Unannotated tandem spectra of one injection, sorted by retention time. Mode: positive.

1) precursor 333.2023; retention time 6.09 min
# mz  I(rel) (%)
85.0369  30
119.0836  41
127.1436  32
223.1693  37
267.1537  45
271.2036  97
272.2081  68
289.7539  34
331.2166  39
333.2032  100

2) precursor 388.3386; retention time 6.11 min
# mz  I(rel) (%)
117.0554  12
173.1404  12
203.1758  13
245.0631  13
269.2461  43
333.7101  18
339.1826  13
374.1718  14
386.3288  36
388.3423  100

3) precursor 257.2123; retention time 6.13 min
# mz  I(rel) (%)
94.9461  34
109.0997  38
111.0785  34
135.1157  32
150.1331  44
153.1256  34
223.0986  37
239.1978  36
255.1706  34
257.2117  100

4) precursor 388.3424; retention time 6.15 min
# mz  I(rel) (%)
107.0957  25
123.1165  23
146.0953  25
217.2307  24
223.1255  26
236.0134  29
269.1429  24
269.2469  100
327.2596  26
386.3235  40

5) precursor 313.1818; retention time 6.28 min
# mz  I(rel) (%)
105.0299  98
119.0910  100
149.0635  82
193.1552  76
251.2060  86
259.2089  82
295.2323  90
295.2610  88
296.2695  96
298.8892  74

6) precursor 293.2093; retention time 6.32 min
# mz  I(rel) (%)
119.0991  15
158.1233  11
202.9914  13
250.1524  17
275.2003  13
291.1278  12
291.1952  10
293.2062  100

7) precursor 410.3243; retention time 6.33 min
# mz  I(rel) (%)
148.9523  19
239.1203  20
239.1664  23
295.2550  22
363.2606  21
369.1796  19
371.1747  21
395.2943  20
408.2921  21
410.3209  100

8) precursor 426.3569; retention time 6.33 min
# mz  I(rel) (%)
106.8813  25
177.1070  27
277.2247  27
279.2167  26
322.3094  100
323.3100  27
370.1477  27
370.7377  27
414.7442  25
426.3523  59

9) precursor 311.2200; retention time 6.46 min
# mz  I(rel) (%)
158.1614  15
161.0995  27
165.0432  16
200.8455  18
219.2096  17
231.1555  19
239.2073  17
283.3167  19
297.1847  16
311.2200  100

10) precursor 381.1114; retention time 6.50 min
# mz  I(rel) (%)
227.2054  16
237.1738  20
237.2229  20
288.2089  20
298.2441  20
333.9985  21
365.1231  17
379.1484  21
379.2788  25
381.1107  100

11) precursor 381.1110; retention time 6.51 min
# mz  I(rel) (%)
192.0085  26
210.2124  19
233.9963  24
265.2451  19
297.1739  19
339.1942  22
349.1749  19
354.7198  18
379.2502  24
381.1088  100

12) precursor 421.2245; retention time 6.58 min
# mz  I(rel) (%)
227.2050  5
255.9278  5
264.8206  5
306.7890  4
341.2207  5
341.2659  100
342.2700  24
344.2754  6
419.2590  8
421.2280  21

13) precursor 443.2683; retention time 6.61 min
# mz  I(rel) (%)
88.8713  8
124.9886  8
195.1252  11
243.2813  9
322.1340  8
362.7833  8
363.3097  100
364.3099  30
365.0272  8
365.3199  11

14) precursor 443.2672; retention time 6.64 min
# mz  I(rel) (%)
213.2210  28
267.1801  17
313.2507  17
331.0286  18
336.6508  17
341.3929  16
362.9990  16
363.3087  100
409.2178  18
443.2731  19

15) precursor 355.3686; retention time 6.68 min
# mz  I(rel) (%)
120.0544  9
245.1504  9
253.0154  9
268.1337  9
313.1832  10
324.3232  34
334.2151  10
353.2803  10
353.3536  37
355.3670  100

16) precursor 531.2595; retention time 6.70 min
# mz  I(rel) (%)
222.0796  7
283.0412  8
289.1988  7
307.0884  9
313.0464  7
345.1543  7
387.2429  7
393.3184  7
529.3452  9
531.2532  100

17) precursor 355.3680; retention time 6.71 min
# mz  I(rel) (%)
95.0837  16
168.1588  15
258.2219  15
309.3257  14
324.2880  20
337.1951  15
343.1236  17
353.1791  15
353.3533  17
355.3648  100

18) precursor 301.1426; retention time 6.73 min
# mz  I(rel) (%)
95.0839  39
125.1010  43
127.1036  28
179.1342  57
193.1991  100
211.2064  57
265.2679  48
266.2543  42
284.2956  54
285.2327  83

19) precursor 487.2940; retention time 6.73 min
# mz  I(rel) (%)
145.0602  23
170.0979  22
195.1238  37
211.8432  23
239.1444  26
255.8292  23
407.3346  100
477.0531  22
485.3025  62
485.7919  43

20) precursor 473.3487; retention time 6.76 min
# mz  I(rel) (%)
147.1172  17
183.1418  15
304.1214  15
337.2315  15
337.2445  19
368.3056  18
396.6939  21
471.3345  15
471.7301  19
473.3454  100

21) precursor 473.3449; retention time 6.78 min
# mz  I(rel) (%)
110.0677  18
135.1158  23
143.0845  18
208.1084  18
245.2321  19
254.1449  19
345.2071  21
372.4155  25
431.3161  21
473.3452  100

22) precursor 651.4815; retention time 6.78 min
# mz  I(rel) (%)
147.1244  46
213.0909  32
280.1562  31
281.2033  29
321.2029  30
337.1080  44
337.2363  100
338.2401  32
622.7855  34
649.4574  74

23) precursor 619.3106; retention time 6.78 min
# mz  I(rel) (%)
99.9322  4
237.0712  5
256.9384  5
287.1533  5
499.3607  9
588.8682  5
610.2576  5
614.1629  5
617.3713  6
619.3107  100

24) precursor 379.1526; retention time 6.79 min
# mz  I(rel) (%)
145.9508  9
176.1286  7
224.9067  14
259.2404  7
263.0776  8
301.1052  8
323.1889  8
357.2735  11
364.3661  8
379.1495  100

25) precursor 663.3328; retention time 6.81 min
# mz  I(rel) (%)
107.0091  4
184.0755  6
239.0833  5
365.1344  7
505.2765  4
543.3829  22
544.3842  9
559.3721  5
661.3420  5
663.3362  100

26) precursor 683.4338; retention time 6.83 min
# mz  I(rel) (%)
94.0715  24
200.0999  22
365.1430  33
376.1848  23
605.4142  44
606.4266  25
619.3030  33
671.4070  28
681.4153  36
683.4377  100

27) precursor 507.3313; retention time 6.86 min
# mz  I(rel) (%)
112.0561  7
243.1201  16
350.8842  7
362.7229  6
421.2215  10
476.2403  6
502.8322  6
504.9634  7
505.8135  9
507.3279  100

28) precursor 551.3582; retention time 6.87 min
# mz  I(rel) (%)
99.8506  10
133.0943  16
236.1324  10
257.2573  14
306.2838  10
441.2682  10
489.3645  9
519.8354  11
549.2003  12
551.3510  100

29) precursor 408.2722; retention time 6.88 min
# mz  I(rel) (%)
120.9769  44
165.1299  53
221.1407  69
244.2666  47
321.6950  55
335.2760  58
343.2126  47
376.8261  55
406.7501  44
408.2675  100

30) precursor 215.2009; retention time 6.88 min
# mz  I(rel) (%)
95.0819  87
125.0965  52
143.9141  59
194.1380  74
203.0315  100

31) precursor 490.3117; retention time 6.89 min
# mz  I(rel) (%)
209.0938  6
217.1362  6
363.1810  6
408.1675  7
479.3263  8
482.9432  7
487.3670  8
487.8312  11
488.3360  22
490.3077  100

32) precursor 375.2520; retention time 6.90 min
# mz  I(rel) (%)
99.0485  44
106.0782  34
143.0675  36
200.1571  43
215.9880  38
218.0787  32
241.1931  32
322.2336  42
348.1040  36
375.2517  100

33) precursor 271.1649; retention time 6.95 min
# mz  I(rel) (%)
115.0762  18
149.1298  27
153.1278  19
157.8357  11
192.1857  20
207.1701  17
210.1804  22
225.1811  17
255.2179  20
271.1631  100

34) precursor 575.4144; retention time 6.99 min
# mz  I(rel) (%)
246.1208  7
351.2159  7
397.1571  7
520.8885  7
542.3508  7
554.6850  8
559.1237  7
569.2311  8
572.6791  7
575.4103  100

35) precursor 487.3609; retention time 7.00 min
# mz  I(rel) (%)
95.0857  4
159.1212  4
180.9715  5
193.0966  5
218.1084  4
279.2072  4
407.2880  5
408.6910  4
453.2986  4
487.3602  100

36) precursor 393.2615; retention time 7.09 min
# mz  I(rel) (%)
123.1186  8
250.8523  8
299.8908  7
307.2181  7
311.1307  7
340.2435  8
353.1708  10
376.2816  7
391.2809  9
393.2611  100

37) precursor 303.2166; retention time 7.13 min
# mz  I(rel) (%)
145.0847  100
145.1461  41
146.0890  71
147.0877  33
191.0903  42
201.1485  47
229.1438  33
239.2465  36
247.1489  33
283.2961  35

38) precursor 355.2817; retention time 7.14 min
# mz  I(rel) (%)
117.0532  9
137.1404  11
237.2159  9
256.1216  9
284.2513  10
308.2649  9
323.2420  9
332.3170  10
353.2574  22
355.2812  100

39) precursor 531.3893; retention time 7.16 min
# mz  I(rel) (%)
233.1139  6
299.6835  5
351.0850  5
351.2790  6
357.2504  6
405.2136  5
500.8696  6
528.4285  6
529.3418  7
531.3857  100

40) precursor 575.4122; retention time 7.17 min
# mz  I(rel) (%)
124.0943  9
133.0642  9
210.1371  9
325.2061  9
339.2414  9
412.2513  10
531.6086  9
567.3564  11
573.6746  9
575.4105  100

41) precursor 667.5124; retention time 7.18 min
# mz  I(rel) (%)
337.1011  24
339.2512  43
351.2486  100
352.2527  26
425.2090  45
426.2224  40
500.3802  25
664.4736  51
664.9347  23
665.4319  24

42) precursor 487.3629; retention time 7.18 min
# mz  I(rel) (%)
142.1312  6
158.9631  5
273.1772  4
307.9369  4
323.7186  5
351.2499  5
373.0067  5
404.3530  5
414.8949  5
487.3604  100

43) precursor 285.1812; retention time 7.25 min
# mz  I(rel) (%)
111.0784  22
133.1010  14
136.1192  19
151.1271  17
154.1270  19
163.1306  11
223.2054  19
224.2213  17
232.1183  17
285.1794  100

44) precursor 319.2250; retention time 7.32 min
# mz  I(rel) (%)
109.0926  20
118.8997  17
136.0845  16
178.0809  20
187.9949  8
239.1486  16
288.2120  24
317.2032  31
317.3050  17
319.2204  100

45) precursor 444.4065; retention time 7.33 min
# mz  I(rel) (%)
109.0977  9
145.1058  7
172.0870  8
307.2426  9
311.2929  32
312.2912  8
430.7291  8
442.4004  13
442.4198  11
444.4029  100

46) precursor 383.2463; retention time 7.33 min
# mz  I(rel) (%)
107.0713  100
127.0498  46
179.1503  43
187.0233  41
202.1647  38
238.8286  50
273.1676  41
289.2454  39
292.2028  37
318.2027  38

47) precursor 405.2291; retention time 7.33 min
# mz  I(rel) (%)
146.8516  24
198.1689  29
261.9105  23
270.2346  23
285.1554  23
325.2761  100
326.2735  38
359.6704  24
383.2245  23
403.2753  93

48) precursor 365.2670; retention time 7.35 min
# mz  I(rel) (%)
110.9592  14
303.1408  14
304.2848  15
318.1713  21
322.8463  17
359.1579  16
360.2375  16
360.2677  14
363.2456  26
365.2667  100

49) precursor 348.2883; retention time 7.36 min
# mz  I(rel) (%)
177.1687  19
211.0911  21
245.0797  20
276.2327  17
288.1247  18
307.1594  20
309.2465  20
333.3080  20
346.2104  17
348.2835  100

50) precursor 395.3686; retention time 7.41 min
# mz  I(rel) (%)
119.0359  5
136.8675  5
145.1021  19
147.1175  5
159.1170  8
201.1679  5
285.1695  7
393.2893  10
393.6728  5
395.3651  100

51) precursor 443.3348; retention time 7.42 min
# mz  I(rel) (%)
158.9324  7
189.1857  7
191.0767  6
326.3081  7
347.2967  7
377.2703  6
378.9100  7
392.7375  6
407.0335  7
443.3294  100

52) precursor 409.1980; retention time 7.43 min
# mz  I(rel) (%)
250.1960  25
284.1601  19
296.2231  22
299.1902  26
311.2944  22
323.2521  25
360.2994  30
407.2797  57
407.3227  19
409.1979  100

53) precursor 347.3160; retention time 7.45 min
# mz  I(rel) (%)
151.0937  100
152.0946  38
158.0978  53
256.9338  33
283.1040  31
345.2421  47
345.6971  21

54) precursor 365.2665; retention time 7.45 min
# mz  I(rel) (%)
78.8861  13
149.0199  21
208.1187  13
239.1720  14
268.1106  16
319.6690  18
343.0451  13
348.2924  15
363.2911  14
365.2661  100

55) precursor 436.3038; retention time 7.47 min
# mz  I(rel) (%)
153.0000  30
310.1625  23
323.1568  22
337.2031  26
391.3194  21
399.2943  22
406.1844  27
415.8120  32
418.3403  21
436.3058  100

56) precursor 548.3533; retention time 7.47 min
# mz  I(rel) (%)
144.0862  15
451.3388  11
495.1097  12
507.3503  13
544.8201  11
545.1732  12
545.8821  29
546.3839  17
546.4125  13
548.3528  100

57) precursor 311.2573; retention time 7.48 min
# mz  I(rel) (%)
105.0703  27
240.2394  34
240.8723  31
253.2507  26
257.2432  38
271.1449  35
273.1741  28
296.2963  28
309.2028  26
311.2540  100

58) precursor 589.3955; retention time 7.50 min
# mz  I(rel) (%)
124.9391  44
149.1283  39
261.1423  38
284.1693  43
293.1984  37
335.2740  37
346.2594  37
554.3740  61
579.5329  52
589.4000  100

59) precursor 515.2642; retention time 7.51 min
# mz  I(rel) (%)
135.9244  4
142.9391  6
221.1350  5
294.8045  5
324.7798  4
328.1495  4
387.3618  4
411.3051  4
482.3249  4
515.2621  100

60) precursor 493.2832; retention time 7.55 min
# mz  I(rel) (%)
91.9598  19
181.1560  16
207.0696  16
249.1429  16
413.3212  100
414.3253  36
459.3690  16
460.3037  21
476.7693  19
493.2836  25

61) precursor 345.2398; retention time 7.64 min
# mz  I(rel) (%)
105.0343  8
137.9406  7
208.9378  9
223.1182  8
270.7109  9
290.2956  10
291.1508  8
343.0597  8
343.2072  7
345.2362  100

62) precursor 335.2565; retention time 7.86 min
# mz  I(rel) (%)
99.0786  13
109.0968  11
111.0577  12
154.9910  10
235.2375  11
252.1721  14
259.2280  11
292.2746  15
321.3030  14
335.2550  100

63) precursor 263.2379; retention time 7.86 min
# mz  I(rel) (%)
93.9096  34
151.1055  31
152.1643  35
170.8752  32
179.1798  33
217.1957  35
245.2225  87
246.1183  34
261.1068  100
263.2416  61

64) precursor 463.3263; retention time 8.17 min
# mz  I(rel) (%)
188.1361  40
232.1649  61
254.1743  58
349.2905  46
351.2552  100
351.7537  92
430.3713  55
453.4031  57
460.8696  70
461.3771  57

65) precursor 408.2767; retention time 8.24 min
# mz  I(rel) (%)
105.0740  14
236.1501  15
297.9456  15
325.1302  18
328.1699  15
345.2020  15
365.2318  19
405.2916  15
405.3371  22
408.2742  100

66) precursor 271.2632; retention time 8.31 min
# mz  I(rel) (%)
117.0902  34
123.1233  45
131.1157  35
145.1227  34
187.1718  36
191.1878  13
255.1933  39
256.8525  30
269.2183  35
271.2598  100

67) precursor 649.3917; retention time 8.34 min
# mz  I(rel) (%)
226.9501  34
598.0526  44
626.7234  76
627.0608  100
627.3860  74
627.7239  55
628.0729  34
646.4781  31
647.4506  38
649.3870  52

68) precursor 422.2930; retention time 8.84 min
# mz  I(rel) (%)
81.8827  6
174.8607  5
217.1976  7
285.1557  7
327.2586  5
327.2866  6
329.6768  6
366.3108  5
420.3109  5
422.2941  100

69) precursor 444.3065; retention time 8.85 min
# mz  I(rel) (%)
115.0830  11
133.1014  9
226.9475  12
235.2131  10
374.8820  9
379.9273  8
437.2311  11
442.2145  9
442.3275  8
444.3027  100

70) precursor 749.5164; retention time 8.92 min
# mz  I(rel) (%)
123.0387  25
267.8209  26
349.1811  21
407.3349  25
536.5475  21
680.8447  21
747.1734  24
747.5094  42
747.5681  26
749.5109  100

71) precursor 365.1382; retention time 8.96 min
# mz  I(rel) (%)
158.9616  15
182.1622  9
184.8855  8
226.9477  37
243.1012  8
253.8716  9
262.1130  10
286.0362  8
353.7642  10
365.1350  100

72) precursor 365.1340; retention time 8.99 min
# mz  I(rel) (%)
86.9230  7
141.8414  8
158.9602  13
226.9499  20
227.9608  7
249.9600  7
294.9468  8
314.2372  7
345.2239  9
365.1345  100

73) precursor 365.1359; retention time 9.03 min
# mz  I(rel) (%)
97.1011  5
158.9612  10
162.0418  6
226.9486  12
260.1542  4
267.0208  4
304.9507  4
348.2119  5
363.2749  6
365.1345  100

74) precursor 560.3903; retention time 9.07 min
# mz  I(rel) (%)
280.0788  15
292.2055  15
327.2335  17
516.9885  19
518.6598  21
537.6833  15
538.9995  19
557.4359  46
558.4373  21
560.3873  100

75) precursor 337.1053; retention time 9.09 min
# mz  I(rel) (%)
142.1290  15
192.1823  14
195.0376  14
200.9468  15
210.1548  15
254.2462  12
270.9777  16
293.0062  21
304.3224  16
337.1038  100

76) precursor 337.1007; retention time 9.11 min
# mz  I(rel) (%)
111.1161  13
126.1001  19
204.1844  12
244.2383  12
302.2353  19
304.3080  17
322.3554  17
335.1918  12
335.2902  17
337.1054  100

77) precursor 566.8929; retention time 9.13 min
# mz  I(rel) (%)
164.0674  31
185.8882  26
226.8778  29
226.9484  100
294.9354  48
362.9267  65
376.0494  26
430.9100  58
532.3709  26
542.3597  28

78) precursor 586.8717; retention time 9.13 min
# mz  I(rel) (%)
278.1404  44
477.3393  44
511.3988  47
551.3888  45
582.9042  44
583.3901  47
583.9008  67
584.8769  71
585.3512  44
586.8654  100

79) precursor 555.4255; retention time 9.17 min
# mz  I(rel) (%)
233.0768  68
353.0597  68
415.2989  68
423.9014  100
424.2088  78
533.3433  87
538.5259  97
543.8749  85
552.6645  90
553.3442  70

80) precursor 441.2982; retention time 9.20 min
# mz  I(rel) (%)
226.9460  33
227.1262  28
270.3153  22
306.8891  24
307.2623  26
353.6735  22
368.8006  22
374.4100  29
408.2635  32
441.2969  100

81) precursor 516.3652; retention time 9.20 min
# mz  I(rel) (%)
294.2841  40
311.9270  46
378.8900  49
381.3122  58
383.2424  41
429.2746  41
451.3456  46
513.2879  47
513.9104  47
514.3960  100

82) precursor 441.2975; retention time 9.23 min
# mz  I(rel) (%)
158.9604  18
165.1705  13
231.0882  17
239.9367  23
298.7951  17
300.7560  18
302.6990  9
438.1998  16
439.2796  22
441.2917  100

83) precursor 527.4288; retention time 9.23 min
# mz  I(rel) (%)
226.9531  29
273.1341  24
365.1219  32
414.8052  29
435.2674  30
483.1620  41
523.7400  26
525.3810  22
525.4113  32
527.4216  100

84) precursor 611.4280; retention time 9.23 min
# mz  I(rel) (%)
180.9124  13
405.3256  13
589.9297  13
593.4058  17
601.9210  16
608.3988  16
608.4457  14
609.3762  14
609.9069  16
611.4208  100

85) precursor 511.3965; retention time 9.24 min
# mz  I(rel) (%)
133.0686  19
243.9362  11
255.1316  19
260.8798  10
283.1648  12
400.9173  11
488.9845  12
509.3096  13
509.3635  18
511.3913  100

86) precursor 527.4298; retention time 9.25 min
# mz  I(rel) (%)
216.1077  7
217.1184  7
223.1544  8
226.9374  8
246.9671  7
320.8581  13
320.8984  8
480.3393  10
525.4105  8
527.4224  100

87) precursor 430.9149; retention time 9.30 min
# mz  I(rel) (%)
91.0559  16
158.9611  19
226.9521  100
268.9346  15
293.1638  17
294.9386  24
365.1508  20
366.1399  15
397.2855  15
428.3047  17

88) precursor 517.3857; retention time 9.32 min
# mz  I(rel) (%)
233.1055  43
244.9176  18
313.0440  18
379.9261  19
380.8091  19
381.2987  30
497.9357  19
514.3373  20
515.3688  47
517.3782  100

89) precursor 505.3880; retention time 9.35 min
# mz  I(rel) (%)
184.8916  30
200.9499  33
371.2797  37
373.2228  33
465.1479  30
471.2548  33
502.3513  43
502.8484  99
503.8422  32
505.3873  100

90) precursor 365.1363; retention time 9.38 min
# mz  I(rel) (%)
158.9623  7
163.0874  5
226.9505  16
229.1802  6
240.7392  5
252.7724  7
252.8768  6
312.9939  7
314.7111  6
365.1343  100

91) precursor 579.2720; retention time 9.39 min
# mz  I(rel) (%)
142.9677  10
164.9497  100
210.9620  26
511.3725  19
545.9899  16
576.1537  12
576.4842  20
576.8035  13
577.2960  11
577.5881  11

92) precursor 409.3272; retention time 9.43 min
# mz  I(rel) (%)
135.0236  87
135.1023  100
188.0004  46
216.9518  94
226.9895  79
296.0021  69
377.3482  98
406.4199  77
407.2952  65
407.4153  58

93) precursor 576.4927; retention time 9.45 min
# mz  I(rel) (%)
142.9392  15
155.9338  10
164.9183  83
210.9274  27
226.9446  12
233.1142  11
528.9464  15
573.3918  10
573.4370  12
576.4929  100

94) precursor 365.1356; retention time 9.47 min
# mz  I(rel) (%)
158.9598  7
163.0802  7
174.8054  6
226.9525  10
240.7707  7
284.0778  6
334.6791  7
349.3429  6
362.7045  8
365.1372  100

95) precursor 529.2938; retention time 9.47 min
# mz  I(rel) (%)
117.0708  76
254.2498  89
255.2219  100
294.1627  87
449.3753  73
479.9708  85
512.2926  75
525.5562  85
526.4372  75
527.6755  76

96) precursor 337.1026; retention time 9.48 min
# mz  I(rel) (%)
157.1410  9
182.9579  12
184.1741  11
192.9412  15
282.2779  14
304.3005  12
321.3137  15
335.1797  24
335.2166  10
337.1013  100

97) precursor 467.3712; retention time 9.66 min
# mz  I(rel) (%)
334.7064  17
345.9453  14
359.1631  14
366.0839  18
399.8535  14
402.9000  24
426.3309  22
465.1667  20
465.3703  44
467.3693  100

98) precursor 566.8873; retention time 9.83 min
# mz  I(rel) (%)
158.9098  24
200.0649  20
226.9522  52
235.1215  23
317.1210  21
362.9248  100
430.9128  50
498.8899  21
564.4549  21
565.1227  21

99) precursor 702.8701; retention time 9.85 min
# mz  I(rel) (%)
158.9649  57
226.9527  71
294.9506  23
362.9290  32
430.9196  100
566.9057  27
669.9611  43
670.9314  21
671.1634  22
700.1286  22

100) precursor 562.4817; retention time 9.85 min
# mz  I(rel) (%)
158.9615  22
226.9507  55
249.1134  25
254.8096  27
294.9317  36
362.9330  44
525.2982  23
559.3153  25
559.3801  31
562.4840  100

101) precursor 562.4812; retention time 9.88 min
# mz  I(rel) (%)
226.9507  69
282.2855  18
294.9405  40
362.9262  100
457.2866  20
486.4323  19
493.4061  20
519.8991  22
532.3395  21
562.4810  72

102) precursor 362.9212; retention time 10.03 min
# mz  I(rel) (%)
158.9556  58
196.2067  74
268.0824  100
332.8530  28
360.9735  47

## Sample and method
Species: Homo sapiens
Instrument: maXis
Study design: Skin swabs from many body sites of two healthy volunteers were analysed by LC-MS/MS to map the molecular composition of the skin surface in 3D. Beauty products used by the subjects and blanks are also included.
Sample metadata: material: skin swab; method: electrospray ionization (positive), C18 reverse phase, maXis Impact; extract: ethanol-water (1:1); clinical group: healthy
Project: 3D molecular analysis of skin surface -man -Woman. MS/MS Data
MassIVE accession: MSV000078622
